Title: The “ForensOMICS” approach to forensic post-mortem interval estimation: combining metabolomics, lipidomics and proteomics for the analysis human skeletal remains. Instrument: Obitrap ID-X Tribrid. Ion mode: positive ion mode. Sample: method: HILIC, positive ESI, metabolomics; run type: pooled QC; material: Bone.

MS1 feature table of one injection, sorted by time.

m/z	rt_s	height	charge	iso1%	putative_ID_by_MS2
494.8114	20	1.3e6	1	14
471.7953	20	7.1e5	-	-
494.8114	39	5.9e5	1	15
130.1588	47	1.6e6	-	-
130.1588	67	1.5e6	-	-
130.1587	73	1.6e6	-	-
494.8115	76	7.7e5	1	17
471.7953	76	4.6e5	-	-
130.1588	85	1.5e6	-	-
750.4059	96	9.4e5	1	52
924.2686	96	6.8e5	1	85
998.2873	96	5.9e5	1	86
850.2493	97	9.3e5	1	70
647.4580	97	2.9e6	1	50
685.4345	97	8.8e5	1	53
934.6384	97	8.3e5	1	66
758.2205	97	5.0e5	1	64
680.4790	98	3.1e7	1	47
663.4528	98	2.8e7	-	-	C42H64O4P+
721.5057	98	1.9e7	1	49
708.5105	98	7.6e6	1	47
665.4595	98	3.2e6	1	19
610.1831	98	1.8e6	1	51
536.1646	98	1.7e6	1	44
776.2311	98	1.1e6	1	67
684.2019	98	1.0e6	1	69
704.2114	98	5.6e5	-	-
130.1587	99	6.3e5	-	-
664.4563	100	1.3e7	-	-
628.1939	100	2.0e6	1	55
371.1014	100	1.7e6	1	34
702.2125	100	1.4e6	1	62
554.1750	100	1.4e6	1	56
403.2325	100	4.8e5	-	-
586.4374	100	4.8e5	-	-
654.5506	100	1.8e6	1	38
610.5247	100	1.2e6	1	40
566.4982	100	1.0e6	1	39
712.5924	100	9.3e5	1	41
820.7372	100	7.3e5	1	52
